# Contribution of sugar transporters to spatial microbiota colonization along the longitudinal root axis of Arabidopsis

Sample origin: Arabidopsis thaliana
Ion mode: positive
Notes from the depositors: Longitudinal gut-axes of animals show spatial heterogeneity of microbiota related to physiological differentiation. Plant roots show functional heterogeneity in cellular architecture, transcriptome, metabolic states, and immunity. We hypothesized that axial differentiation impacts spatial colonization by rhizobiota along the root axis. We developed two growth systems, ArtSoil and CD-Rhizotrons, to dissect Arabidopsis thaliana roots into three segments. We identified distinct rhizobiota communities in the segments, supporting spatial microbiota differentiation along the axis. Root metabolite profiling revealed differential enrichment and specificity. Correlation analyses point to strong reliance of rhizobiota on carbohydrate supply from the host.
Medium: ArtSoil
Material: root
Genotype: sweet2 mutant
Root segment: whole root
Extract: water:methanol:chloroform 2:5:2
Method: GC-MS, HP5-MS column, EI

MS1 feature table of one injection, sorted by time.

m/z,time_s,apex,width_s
83.0,1002,3.3e3,3
247.1,1002,2.2e3,2
97.1,1002,4.8e3,3
218.1,1005,3.6e3,3
221.1,1007,4.0e3,2
145.0,1012,1.3e4,5
157.1,1012,1.2e4,2
80.1,1012,1.1e4,2
139.1,1012,4.7e3,2
201.1,1012,4.1e3,2
85.1,1012,2.5e3,2
231.1,1012,2.5e3,2
95.1,1012,2.2e4,1
129.0,1012,2.1e4,6
262.2,1012,2.1e4,2
96.1,1012,1.6e4,2
150.1,1012,1.4e4,2
109.1,1012,1.3e4,1
82.1,1012,1.3e4,1
135.1,1012,1.3e4,1
178.1,1012,1.1e4,1
121.1,1012,1.1e4,2
97.1,1012,1.1e4,2
93.1,1012,1.0e4,2
110.1,1012,1.0e4,2
68.1,1012,1.0e4,1
220.2,1012,9.9e3,1
94.0,1012,9.8e3,1
83.1,1012,9.5e3,2
136.1,1012,9.1e3,1
107.0,1012,8.5e3,2
108.1,1012,7.4e3,2
123.1,1012,7.0e3,2
164.1,1012,6.8e3,2
122.1,1012,6.5e3,1
111.1,1012,6.1e3,2
124.1,1012,6.0e3,2
155.1,1012,5.6e3,2
229.1,1012,5.5e3,2
130.0,1012,5.4e3,6
137.1,1012,5.0e3,2
163.1,1012,4.4e3,2
138.1,1012,4.4e3,2
173.1,1012,4.4e3,2
151.1,1012,4.2e3,2
116.0,1012,4.0e3,5
409.1,1012,3.8e3,1
352.2,1012,3.7e3,1
187.1,1012,3.4e3,2
177.1,1012,3.2e3,1
179.1,1012,3.2e3,2
234.2,1012,3.0e3,2
165.0,1012,3.0e3,2
213.1,1012,2.7e3,2
152.1,1012,2.7e3,2
156.1,1012,2.6e3,2
215.1,1012,2.5e3,2
99.0,1012,2.4e3,6
183.1,1012,2.3e3,2
218.1,1012,4.9e3,2
146.0,1012,3.0e3,6
125.0,1012,2.6e3,2
169.0,1012,2.4e3,5
166.1,1012,2.3e3,2
222.2,1013,4.4e3,2
264.2,1013,4.0e3,2
339.3,1014,2.1e4,2
132.0,1014,5.3e3,6
98.1,1014,5.3e3,3
84.0,1014,4.3e3,6
199.1,1014,4.2e3,6
185.1,1014,4.0e3,6
180.1,1014,2.7e3,3
314.3,1015,2.2e4,2
160.1,1015,3.9e3,2
337.2,1015,6.6e3,2
120.1,1015,2.5e3,2
93.1,1015,1.9e4,2
80.1,1015,1.4e4,2
107.1,1015,1.3e4,2
149.1,1015,1.3e4,2
131.0,1015,1.2e4,3
135.1,1015,1.1e4,2
94.1,1015,1.1e4,2
109.1,1015,9.7e3,2
122.1,1015,8.5e3,2
136.1,1015,7.7e3,2
105.1,1015,7.2e3,2
150.1,1015,6.2e3,2
119.0,1015,5.9e3,2
163.1,1015,5.6e3,2
159.0,1015,3.9e3,2
92.0,1015,3.4e3,2
106.0,1015,3.2e3,2
161.1,1015,3.1e3,2
175.1,1015,3.0e3,2
108.1,1015,1.8e4,1
67.1,1015,1.8e4,2
81.1,1015,1.6e4,2
335.2,1015,1.3e4,2
